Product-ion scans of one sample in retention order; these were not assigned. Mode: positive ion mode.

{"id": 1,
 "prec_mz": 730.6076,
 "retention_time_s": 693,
 "mz": [730.610, 579.560, 152.057, 580.559, 184.074, 581.560, 135.032, 577.544, 578.555, 728.098, 109.103, 342.323, 541.436, 118.072, 727.465, 728.413, 728.589, 728.674, 728.526, 687.450, 686.446, 726.573],
 "I": [100, 77, 53, 25, 20, 11, 7, 6, 5, 5, 5, 5, 5, 4, 4, 4, 4, 4, 3, 3, 3, 3]}

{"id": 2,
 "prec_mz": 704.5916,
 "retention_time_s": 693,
 "mz": [704.594, 152.058, 553.543, 551.529, 702.578, 554.545, 184.078, 552.531, 555.550, 702.653, 331.315, 316.307, 371.334, 153.058, 701.597, 135.030, 436.280, 136.117, 266.286, 440.857, 701.554, 311.252],
 "I": [100, 66, 38, 38, 29, 26, 11, 11, 8, 8, 7, 6, 6, 6, 6, 5, 5, 5, 5, 5, 4, 3]}

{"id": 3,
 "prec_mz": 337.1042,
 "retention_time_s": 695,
 "mz": [337.106, 294.178, 135.033, 224.123, 220.230, 335.286, 335.209],
 "I": [100, 7, 7, 5, 4, 4, 3]}

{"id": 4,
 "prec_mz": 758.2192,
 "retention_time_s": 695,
 "mz": [758.219, 359.027, 299.061, 281.050, 239.097, 647.448, 503.108, 149.044, 415.037, 341.020, 221.085, 504.105, 429.088, 344.977, 225.045, 360.032, 355.071, 240.094, 147.065, 342.019, 167.059, 430.090],
 "I": [100, 51, 51, 47, 34, 33, 30, 30, 29, 29, 27, 27, 25, 21, 19, 19, 18, 16, 16, 15, 15, 15]}

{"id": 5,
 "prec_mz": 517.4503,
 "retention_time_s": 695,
 "mz": [517.452, 329.298, 341.300, 381.328, 515.490, 305.296, 449.397, 409.358, 371.340, 450.391, 173.111, 369.326, 410.364, 355.317, 515.365, 497.487, 343.310, 395.334, 490.421, 411.380, 408.336, 373.341],
 "I": [100, 15, 11, 11, 9, 9, 9, 8, 8, 8, 7, 7, 7, 7, 6, 6, 6, 6, 5, 5, 5, 5]}

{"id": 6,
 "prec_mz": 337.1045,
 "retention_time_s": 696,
 "mz": [337.105, 335.189, 152.060, 224.131, 296.244, 145.113, 171.124, 335.298, 335.328, 334.168],
 "I": [100, 7, 5, 4, 4, 4, 4, 3, 3, 3]}

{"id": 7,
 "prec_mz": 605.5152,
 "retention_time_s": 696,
 "mz": [569.538, 605.521, 603.522, 570.543, 551.525, 585.506, 450.390, 593.575, 603.461, 586.514, 371.345, 603.400, 553.535, 571.545, 449.393, 332.316, 427.414, 123.124, 587.512, 602.595, 552.535, 441.368],
 "I": [100, 58, 42, 31, 22, 14, 14, 12, 11, 10, 10, 9, 9, 9, 8, 8, 8, 8, 8, 7, 6, 6]}

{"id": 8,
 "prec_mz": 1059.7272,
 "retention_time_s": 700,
 "mz": [1059.728, 377.125, 1056.767, 395.126, 999.699, 378.130, 1055.770, 451.195, 287.138, 331.124, 434.191, 779.556, 349.135, 433.185, 1057.765, 452.206, 360.126, 388.181],
 "I": [100, 20, 19, 17, 13, 13, 11, 10, 8, 7, 7, 7, 6, 6, 5, 5, 5, 5]}

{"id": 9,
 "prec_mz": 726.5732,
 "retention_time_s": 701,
 "mz": [579.556, 152.056, 726.570, 580.561, 685.430, 129.992, 135.032, 184.069, 577.541, 337.108, 153.045, 99.948, 604.923, 578.480, 641.898, 686.434, 724.828, 578.540, 579.662, 660.592, 687.475, 723.444],
 "I": [100, 48, 24, 21, 14, 11, 11, 9, 8, 8, 7, 7, 7, 7, 7, 6, 6, 6, 6, 4, 4, 4]}

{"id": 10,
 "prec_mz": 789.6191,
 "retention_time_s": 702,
 "mz": [789.620, 184.071, 730.462, 482.248, 183.131, 196.004, 787.594, 787.486, 786.579],
 "I": [100, 18, 9, 8, 7, 7, 7, 6, 6]}

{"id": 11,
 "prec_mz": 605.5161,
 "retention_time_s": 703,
 "mz": [569.538, 605.517, 570.543, 551.527, 603.518, 552.533, 571.548, 603.401, 602.573, 602.506, 574.476, 371.352, 587.530, 331.309, 345.328, 347.300, 308.126, 268.283, 279.281, 586.524, 316.319, 456.451],
 "I": [100, 81, 52, 38, 26, 18, 13, 10, 10, 10, 9, 9, 9, 8, 8, 7, 7, 7, 6, 5, 5, 5]}

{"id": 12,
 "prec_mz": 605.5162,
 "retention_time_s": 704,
 "mz": [569.544, 605.517, 570.544, 551.531, 552.533, 603.519, 553.536, 316.294, 357.324, 549.510, 603.458, 345.329, 347.302, 329.304, 479.436, 603.383, 296.306, 603.571, 336.333, 453.438, 571.539, 343.312],
 "I": [100, 41, 33, 31, 18, 9, 7, 6, 6, 6, 6, 6, 5, 5, 5, 5, 5, 5, 4, 4, 4, 4]}

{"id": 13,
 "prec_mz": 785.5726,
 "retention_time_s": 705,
 "mz": [785.571, 310.281, 783.460, 309.279, 783.536, 184.076, 159.087, 769.635, 223.146, 783.007, 784.041, 122.094, 468.916, 767.600, 500.273],
 "I": [100, 44, 39, 36, 28, 26, 23, 23, 23, 19, 18, 17, 17, 16, 15]}

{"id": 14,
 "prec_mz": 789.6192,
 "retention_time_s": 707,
 "mz": [789.619, 184.073, 786.639, 785.569, 786.589, 309.285, 509.437, 124.086, 787.577, 146.977, 787.643],
 "I": [100, 6, 3, 3, 2, 2, 2, 1, 1, 1, 1]}

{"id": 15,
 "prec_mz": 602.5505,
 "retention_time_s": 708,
 "mz": [569.540, 551.531, 570.545, 552.528, 567.524, 600.527, 600.413, 566.569, 602.553, 585.521, 331.307, 359.349, 296.312, 329.302, 581.546, 568.530, 565.553, 157.117, 599.548, 586.520, 440.412, 453.412],
 "I": [100, 53, 42, 24, 21, 14, 13, 12, 11, 10, 9, 9, 9, 9, 9, 8, 8, 8, 7, 7, 6, 6]}

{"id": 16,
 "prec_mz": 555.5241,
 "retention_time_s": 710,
 "mz": [555.527, 537.514, 538.515, 319.315, 539.527, 317.294, 329.300, 318.299, 345.331, 302.275, 552.627, 552.533, 411.377, 553.351, 240.270, 541.547, 331.316, 226.254, 540.532, 291.283, 252.265, 370.335],
 "I": [100, 67, 27, 25, 15, 14, 11, 10, 9, 9, 8, 7, 7, 7, 6, 6, 6, 6, 5, 5, 5, 5]}

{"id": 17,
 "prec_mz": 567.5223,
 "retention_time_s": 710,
 "mz": [551.530, 567.522, 552.531, 331.310, 553.538, 238.258, 565.578, 282.281, 550.517, 549.518, 357.331, 344.322, 369.333, 453.419, 191.157, 264.267, 303.278, 237.959, 333.325, 344.372, 332.313, 441.388],
 "I": [100, 73, 48, 44, 19, 12, 12, 10, 9, 9, 8, 7, 7, 7, 7, 7, 7, 7, 7, 7, 6, 6]}

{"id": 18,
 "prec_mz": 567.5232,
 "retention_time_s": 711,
 "mz": [551.531, 567.527, 331.312, 552.533, 332.319, 240.267, 549.517, 550.521, 553.548, 329.299, 359.342, 305.293, 369.339, 371.347, 397.363, 453.417, 564.494, 565.511, 425.394, 344.305, 132.069, 230.179],
 "I": [100, 67, 53, 34, 20, 18, 17, 12, 10, 9, 8, 7, 7, 7, 7, 7, 6, 6, 6, 5, 5, 5]}

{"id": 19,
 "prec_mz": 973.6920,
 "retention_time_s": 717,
 "mz": [973.696, 970.731, 971.742, 351.105, 305.103, 913.673, 914.672, 861.574, 407.172, 862.592, 309.129, 152.060, 802.553, 289.113, 190.119, 971.888, 307.116, 481.782, 269.078, 452.344, 689.444, 915.702],
 "I": [100, 24, 16, 11, 10, 10, 9, 6, 4, 4, 4, 3, 3, 3, 3, 3, 3, 3, 3, 3, 3, 3]}

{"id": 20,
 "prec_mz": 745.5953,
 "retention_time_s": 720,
 "mz": [745.597, 709.381, 728.597, 742.617, 742.733, 678.508, 744.024, 603.398, 184.076, 743.383, 743.441, 710.372],
 "I": [100, 18, 10, 10, 10, 10, 10, 9, 7, 7, 6, 6]}

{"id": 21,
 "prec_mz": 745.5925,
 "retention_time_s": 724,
 "mz": [745.598, 709.379, 743.569, 184.076, 743.450, 310.286, 594.580, 187.077, 258.162, 213.157, 123.129, 152.058, 742.608],
 "I": [100, 5, 4, 3, 2, 2, 2, 2, 2, 2, 1, 1, 1]}

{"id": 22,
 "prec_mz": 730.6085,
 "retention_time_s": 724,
 "mz": [730.611, 579.557, 152.058, 580.565, 184.076, 726.575, 581.562, 365.278, 135.040, 655.607, 591.389, 727.524, 727.586, 626.467, 728.581, 728.693],
 "I": [100, 71, 61, 13, 13, 10, 10, 9, 8, 8, 8, 8, 8, 6, 6, 5]}

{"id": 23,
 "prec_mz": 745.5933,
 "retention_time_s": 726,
 "mz": [745.595, 709.380, 743.530, 261.074, 321.235, 743.751, 184.081, 743.439, 710.485, 742.963, 743.373, 742.560, 744.037],
 "I": [100, 4, 2, 2, 1, 1, 1, 1, 1, 1, 1, 1, 1]}

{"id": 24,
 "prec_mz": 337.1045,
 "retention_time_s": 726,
 "mz": [337.105, 335.187, 127.110, 300.970],
 "I": [100, 10, 6, 6]}

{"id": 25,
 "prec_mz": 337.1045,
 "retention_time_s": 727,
 "mz": [337.105, 293.177, 159.117, 335.216, 152.054, 335.178],
 "I": [100, 9, 6, 6, 4, 4]}

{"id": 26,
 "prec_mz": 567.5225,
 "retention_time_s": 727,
 "mz": [567.523, 551.526, 331.311, 549.517, 553.543, 552.530, 550.518, 524.489, 119.080, 290.291, 240.270, 565.500, 235.160, 204.176, 227.199, 107.058, 185.129, 455.437, 388.349, 259.219, 266.290, 455.399],
 "I": [100, 31, 24, 14, 13, 10, 10, 10, 8, 7, 7, 7, 6, 5, 5, 5, 5, 5, 5, 5, 4, 4]}

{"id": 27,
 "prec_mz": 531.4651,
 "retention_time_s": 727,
 "mz": [531.463, 529.506, 463.401, 343.314, 341.292, 317.287, 133.101, 394.333, 513.506, 462.395, 512.499, 433.358, 511.503, 159.125, 449.388, 395.379, 464.416, 329.284, 355.304, 187.123],
 "I": [100, 15, 13, 12, 10, 9, 9, 9, 9, 9, 9, 8, 8, 7, 7, 7, 6, 6, 6, 5]}

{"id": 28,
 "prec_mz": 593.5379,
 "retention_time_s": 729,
 "mz": [577.545, 578.549, 331.317, 359.342, 579.555, 591.525, 593.545, 495.474, 589.499, 498.451, 123.123, 535.489, 453.446, 559.500, 578.637, 266.277, 300.234, 558.489],
 "I": [100, 38, 29, 13, 13, 13, 12, 12, 10, 9, 9, 8, 8, 6, 6, 6, 6, 6]}

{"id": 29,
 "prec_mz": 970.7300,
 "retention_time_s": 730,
 "mz": [351.111, 970.729, 913.673, 914.678, 861.571, 333.099, 261.117, 968.715, 305.105, 315.092, 243.101, 915.683, 425.171, 445.260, 287.086, 361.162, 501.329, 352.112, 585.955, 862.573, 858.621, 532.336],
 "I": [100, 87, 86, 44, 42, 33, 26, 22, 19, 17, 17, 16, 16, 16, 15, 15, 15, 14, 13, 13, 12, 12]}

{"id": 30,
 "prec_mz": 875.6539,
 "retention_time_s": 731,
 "mz": [873.637, 875.653, 764.527, 763.529, 761.519, 817.566, 762.518, 185.117, 531.340, 307.124, 507.479, 592.263, 649.387, 873.333],
 "I": [100, 78, 16, 16, 14, 10, 9, 7, 7, 6, 6, 6, 6, 6]}

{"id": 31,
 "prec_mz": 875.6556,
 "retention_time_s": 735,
 "mz": [875.655, 873.640, 763.523, 764.516, 649.396, 287.135, 872.612, 872.690, 873.182, 761.525, 633.405, 762.520, 215.090, 873.573, 704.588],
 "I": [100, 19, 13, 7, 7, 4, 4, 4, 4, 3, 3, 3, 3, 3, 3]}

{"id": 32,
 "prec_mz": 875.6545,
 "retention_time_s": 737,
 "mz": [875.655, 873.650, 763.529, 651.397, 320.875, 822.548, 564.400, 633.420, 761.494, 210.188, 762.494],
 "I": [100, 27, 16, 8, 7, 7, 7, 7, 6, 6, 5]}

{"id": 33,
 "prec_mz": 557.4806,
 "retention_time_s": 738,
 "mz": [557.481, 555.522, 539.527, 555.465, 319.314, 541.539, 538.522, 537.512, 489.413, 343.314, 330.293, 369.320, 540.530, 357.327, 173.128, 231.145, 421.353, 304.292, 539.613, 555.371, 399.378, 475.404],
 "I": [100, 79, 57, 20, 18, 16, 14, 14, 13, 12, 11, 11, 10, 9, 9, 9, 9, 9, 9, 9, 8, 8]}

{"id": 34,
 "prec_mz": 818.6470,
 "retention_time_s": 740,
 "mz": [818.650, 706.526, 550.409, 392.280, 662.534, 393.282, 438.287, 551.415, 548.397, 436.270, 504.405, 663.533, 707.533, 184.071, 280.157, 661.523, 157.101, 234.152, 324.144, 439.285, 594.402, 242.112],
 "I": [100, 42, 30, 27, 23, 12, 12, 11, 11, 11, 10, 10, 9, 9, 9, 8, 7, 7, 7, 7, 6, 6]}

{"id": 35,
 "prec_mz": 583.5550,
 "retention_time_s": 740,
 "mz": [565.545, 581.541, 566.548, 563.521, 483.425, 567.556, 240.269, 581.468, 345.323, 302.268, 357.332, 581.373, 267.124, 331.312, 477.334, 494.453, 566.612, 318.297, 467.433, 568.554, 580.547, 359.332],
 "I": [100, 70, 67, 17, 16, 12, 12, 12, 11, 11, 11, 10, 9, 9, 8, 8, 8, 8, 7, 7, 7, 6]}

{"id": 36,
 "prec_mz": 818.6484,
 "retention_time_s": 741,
 "mz": [818.649, 550.411, 706.526, 392.281, 662.529, 436.262, 551.421, 184.074, 660.525, 280.155, 438.285, 548.397, 346.280, 324.155, 482.280, 576.380, 552.419, 663.539, 707.530, 594.413, 326.166, 464.278],
 "I": [100, 26, 22, 18, 17, 13, 10, 10, 10, 9, 9, 8, 8, 8, 7, 7, 6, 6, 6, 6, 6, 5]}

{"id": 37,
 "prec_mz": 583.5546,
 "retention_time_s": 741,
 "mz": [565.545, 581.539, 566.549, 567.556, 469.451, 581.620, 346.331, 345.331, 469.408, 566.655, 563.528, 317.292, 581.481, 331.317, 439.411, 218.048, 469.533, 569.547, 344.318, 580.509, 357.334, 133.104],
 "I": [100, 65, 39, 16, 8, 8, 7, 7, 6, 6, 6, 6, 6, 6, 5, 5, 5, 5, 5, 5, 5, 4]}

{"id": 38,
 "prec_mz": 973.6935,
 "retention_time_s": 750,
 "mz": [973.690, 351.108, 333.099, 913.677, 305.098, 861.565, 970.726, 448.196, 287.093, 259.097, 914.695, 801.540, 352.105, 968.224, 862.563, 750.438, 277.106, 306.103, 402.189, 351.165, 315.091, 969.709],
 "I": [100, 26, 17, 12, 10, 9, 9, 8, 6, 6, 6, 5, 5, 5, 5, 5, 5, 5, 4, 4, 4, 4]}

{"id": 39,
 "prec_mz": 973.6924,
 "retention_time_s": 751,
 "mz": [973.695, 351.106, 333.099, 913.668, 305.105, 914.679, 287.091, 421.204, 915.696, 448.194, 334.097, 970.720, 352.113, 407.163, 861.567, 288.094, 801.554, 261.111, 464.268, 323.122, 425.178, 408.176],
 "I": [100, 39, 23, 18, 15, 10, 9, 8, 8, 8, 8, 8, 7, 7, 7, 7, 7, 7, 7, 6, 6, 6]}

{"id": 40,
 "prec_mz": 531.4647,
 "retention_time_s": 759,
 "mz": [531.467, 529.445, 463.406, 266.171, 367.306, 395.341, 464.445, 147.096, 346.342, 353.298, 358.321, 381.325, 145.098, 411.313, 436.389, 187.130, 303.276, 175.116, 399.393, 449.394, 477.415, 332.316],
 "I": [100, 23, 13, 10, 9, 8, 7, 7, 7, 7, 7, 7, 7, 7, 7, 6, 6, 6, 6, 6, 6, 6]}

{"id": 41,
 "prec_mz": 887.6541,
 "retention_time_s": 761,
 "mz": [887.656, 775.525, 776.530, 663.400, 409.253, 228.120, 222.182, 646.409, 777.530, 227.159],
 "I": [100, 17, 15, 8, 6, 4, 4, 4, 4, 3]}

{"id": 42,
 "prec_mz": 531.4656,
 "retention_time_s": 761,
 "mz": [531.468, 529.402, 529.452, 529.500, 476.426, 462.403, 491.430, 463.405, 529.354, 369.326, 341.293, 367.303, 513.543, 343.309, 511.503, 253.169, 372.344, 395.338, 213.162, 464.408, 381.318, 449.395],
 "I": [100, 15, 14, 12, 10, 9, 9, 8, 8, 8, 7, 7, 7, 6, 6, 5, 5, 5, 5, 5, 4, 4]}

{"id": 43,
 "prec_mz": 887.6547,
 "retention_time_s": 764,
 "mz": [887.660, 776.534, 775.540, 227.159, 225.198, 884.836, 228.155, 229.142, 226.218, 551.293, 222.133, 777.550, 226.133, 663.395, 224.202, 832.622, 884.675, 225.144, 624.418],
 "I": [100, 15, 12, 11, 5, 4, 4, 4, 3, 3, 3, 3, 3, 3, 2, 2, 2, 2, 2]}

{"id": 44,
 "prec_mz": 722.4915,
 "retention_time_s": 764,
 "mz": [685.436, 686.439, 495.267, 663.455, 664.461, 551.329, 439.210, 440.208, 496.265, 665.461, 497.271, 608.401, 607.388, 552.324, 719.509, 553.348, 441.211],
 "I": [100, 36, 33, 32, 16, 12, 8, 8, 7, 4, 4, 4, 4, 3, 3, 3, 2]}

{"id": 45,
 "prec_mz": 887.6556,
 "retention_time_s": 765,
 "mz": [887.658, 775.530, 776.537, 227.157, 663.413, 225.200, 884.632, 225.141, 664.405, 141.868, 207.146, 228.174, 220.171, 279.082, 832.597, 777.517, 884.755, 886.128, 307.081, 645.400],
 "I": [100, 14, 10, 4, 4, 4, 3, 3, 3, 2, 2, 2, 2, 2, 2, 1, 1, 1, 1, 1]}

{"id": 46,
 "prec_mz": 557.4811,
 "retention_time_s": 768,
 "mz": [557.485, 539.533, 555.528, 540.536, 489.420, 490.428, 422.358, 537.517, 538.516, 383.343, 435.377, 147.111, 421.359, 420.352, 408.350, 170.109, 543.451, 555.383, 369.329, 464.398, 395.345, 370.333],
 "I": [100, 29, 24, 22, 15, 14, 12, 9, 8, 7, 7, 7, 7, 6, 6, 6, 6, 6, 5, 5, 5, 5]}

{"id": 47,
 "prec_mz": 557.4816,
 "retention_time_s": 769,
 "mz": [557.486, 539.534, 490.425, 555.528, 370.338, 369.328, 489.423, 421.358, 381.325, 537.520, 447.379, 540.529, 187.151, 423.370, 538.518, 319.312, 212.129, 371.339, 461.385, 410.368, 422.366, 161.104],
 "I": [100, 24, 19, 13, 11, 10, 10, 6, 6, 5, 5, 5, 5, 5, 5, 4, 4, 4, 4, 4, 3, 3]}

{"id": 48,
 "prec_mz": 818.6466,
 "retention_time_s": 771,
 "mz": [818.651, 706.526, 550.410, 436.272, 464.258, 707.533, 551.415, 662.540, 418.263, 594.401, 438.286, 663.543, 306.137, 816.621, 240.163, 262.143, 707.656, 392.279, 817.094, 232.097, 504.411, 548.396],
 "I": [100, 30, 19, 14, 14, 13, 12, 12, 11, 11, 11, 11, 10, 9, 9, 9, 8, 7, 7, 7, 7, 6]}

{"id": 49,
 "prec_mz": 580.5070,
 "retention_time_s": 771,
 "mz": [565.546, 566.549, 580.515, 345.324, 399.373, 567.554, 357.331, 238.263, 564.529, 439.401, 414.347, 331.305, 286.256, 413.390, 481.454, 565.320, 372.341, 426.394, 577.377],
 "I": [100, 39, 8, 8, 8, 8, 7, 6, 6, 6, 6, 5, 4, 4, 4, 4, 4, 4, 4]}

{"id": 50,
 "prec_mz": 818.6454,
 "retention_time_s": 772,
 "mz": [818.644, 706.523, 595.405, 418.261, 550.407, 594.396, 262.143, 372.254, 439.285, 438.285, 392.280, 707.520, 662.527, 307.139, 400.244, 436.269, 306.134, 393.282, 419.260, 596.391, 260.129, 702.603],
 "I": [100, 24, 15, 14, 14, 12, 12, 10, 9, 8, 8, 8, 8, 8, 8, 7, 7, 7, 7, 7, 6, 6]}

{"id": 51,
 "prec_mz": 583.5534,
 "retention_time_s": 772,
 "mz": [565.542, 566.544, 581.540, 567.542, 343.315, 580.510, 345.325, 425.384, 468.439, 439.401, 332.357, 563.521, 236.164, 252.260, 495.473, 399.371, 481.459, 360.336, 397.352, 347.341, 568.552, 286.247],
 "I": [100, 52, 17, 12, 12, 9, 8, 7, 6, 6, 6, 6, 5, 5, 5, 5, 4, 4, 4, 4, 4, 4]}

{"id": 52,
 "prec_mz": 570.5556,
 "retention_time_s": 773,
 "mz": [553.541, 331.309, 240.264, 554.534, 568.547, 551.524, 329.297, 305.292, 567.518, 332.312, 316.296, 372.347, 555.554, 133.104, 371.330, 357.330, 437.393, 465.424, 330.305],
 "I": [100, 80, 45, 40, 31, 28, 27, 26, 23, 22, 20, 18, 17, 17, 16, 15, 14, 13, 13]}

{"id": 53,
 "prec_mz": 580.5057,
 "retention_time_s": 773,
 "mz": [565.542, 566.545, 286.255, 580.505, 131.103, 426.394, 467.437, 511.511, 567.561, 578.652, 578.398, 272.233, 563.519, 385.345, 345.331],
 "I": [100, 32, 9, 8, 8, 7, 7, 6, 6, 6, 5, 5, 4, 4, 4]}

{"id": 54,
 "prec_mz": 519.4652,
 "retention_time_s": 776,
 "mz": [519.468, 517.372, 517.510, 330.845, 395.345, 517.428, 331.315, 378.823, 105.068, 147.096, 212.139, 318.316, 491.433, 279.276, 355.320, 344.308, 369.334, 397.344, 189.168, 297.232, 409.354, 371.339],
 "I": [100, 32, 12, 11, 10, 8, 8, 8, 8, 8, 8, 8, 7, 7, 7, 7, 6, 6, 6, 6, 6, 5]}

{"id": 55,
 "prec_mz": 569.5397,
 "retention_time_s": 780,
 "mz": [569.539, 551.531, 552.532, 331.314, 553.542, 332.315, 371.341, 305.297, 523.506, 357.325, 425.393, 318.301, 554.549, 399.376, 238.257, 329.298, 455.439, 426.404, 175.124, 317.293, 397.356, 467.424],
 "I": [100, 45, 30, 15, 10, 8, 6, 5, 4, 4, 4, 4, 4, 4, 3, 3, 3, 3, 3, 3, 3, 2]}

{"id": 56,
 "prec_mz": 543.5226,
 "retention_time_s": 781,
 "mz": [543.525, 525.514, 526.516, 331.311, 413.391, 528.526, 332.321, 343.310, 305.288, 358.337, 318.292, 399.374, 357.327, 540.446, 527.529, 316.296, 371.336, 219.183, 463.407, 231.190, 524.505, 525.600],
 "I": [100, 33, 17, 15, 9, 7, 7, 7, 7, 6, 5, 5, 5, 5, 5, 4, 4, 4, 4, 3, 3, 3]}

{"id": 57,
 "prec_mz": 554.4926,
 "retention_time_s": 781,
 "mz": [489.423, 552.357, 551.635, 345.329, 491.421, 422.358, 369.326, 475.416, 297.231, 490.424, 554.491, 421.359, 537.499, 390.299, 450.400, 310.256, 447.374, 267.179, 407.343, 305.209, 147.092, 542.456],
 "I": [100, 54, 44, 44, 42, 40, 39, 38, 37, 37, 37, 35, 34, 32, 32, 31, 31, 28, 27, 27, 26, 24]}

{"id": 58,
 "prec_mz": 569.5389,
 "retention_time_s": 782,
 "mz": [569.541, 551.529, 552.533, 331.311, 553.539, 332.314, 567.519, 343.312, 385.356, 329.293, 305.300, 554.545, 369.327, 411.368, 357.326, 425.384, 467.430, 232.193, 469.449],
 "I": [100, 87, 37, 20, 10, 5, 4, 3, 3, 3, 3, 3, 3, 3, 2, 2, 2, 2, 2]}

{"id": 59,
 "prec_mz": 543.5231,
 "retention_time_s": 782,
 "mz": [543.524, 525.515, 526.517, 527.522, 331.312, 357.328, 329.298, 303.272, 279.277, 305.299, 332.316, 247.218, 301.263, 499.512, 317.278, 385.356, 540.515],
 "I": [100, 53, 40, 8, 8, 5, 4, 4, 4, 4, 4, 3, 3, 2, 2, 2, 2]}

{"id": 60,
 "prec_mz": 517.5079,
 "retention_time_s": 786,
 "mz": [517.509, 499.500, 500.501, 305.300, 306.296, 290.271, 149.112, 501.501, 130.006, 116.838, 451.399, 307.310],
 "I": [100, 35, 33, 21, 10, 9, 9, 9, 8, 8, 6, 6]}

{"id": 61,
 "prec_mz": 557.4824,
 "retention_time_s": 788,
 "mz": [557.483, 489.421, 490.425, 421.359, 369.324, 422.363, 491.434, 395.343, 409.356, 423.374, 370.334, 381.327, 476.414, 477.418, 407.345, 408.347, 411.368, 449.387, 542.452, 492.435, 463.403, 267.185],
 "I": [100, 24, 15, 14, 6, 6, 6, 4, 4, 4, 4, 3, 3, 3, 3, 3, 3, 3, 2, 2, 2, 2]}

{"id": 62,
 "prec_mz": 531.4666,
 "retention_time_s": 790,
 "mz": [531.466, 463.405, 395.341, 464.410, 396.345, 355.313, 451.413, 343.306, 397.355, 437.385, 319.308, 382.331, 381.322, 450.389, 449.392, 465.426, 356.311, 435.368, 393.320, 371.344, 423.370, 369.324],
 "I": [100, 27, 25, 16, 11, 9, 9, 8, 7, 7, 6, 6, 6, 6, 6, 5, 5, 5, 5, 5, 4, 4]}

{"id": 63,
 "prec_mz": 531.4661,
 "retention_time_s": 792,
 "mz": [531.467, 395.342, 463.407, 464.410, 396.349, 343.311, 305.294, 355.308, 449.384, 345.331, 381.325, 319.308, 187.125, 306.308, 320.301, 321.289, 383.344, 398.369, 465.409, 452.405, 249.267, 399.383],
 "I": [100, 16, 13, 11, 11, 7, 6, 6, 6, 5, 5, 4, 4, 4, 4, 4, 4, 4, 4, 4, 4, 4]}

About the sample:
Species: Tunicata
Acquired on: Bruker Maxis qTOF
Preparation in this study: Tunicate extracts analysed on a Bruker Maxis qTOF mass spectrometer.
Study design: Extracts of South African tunicates were profiled by LC-MS/MS for molecular networking. The runs are individual collected specimens with no designed comparison.
Method: Bruker Maxis qTOF
Material: tunicate extract
Setting: South Africa marine collection
Dataset: South African Tunicate Collection
Repository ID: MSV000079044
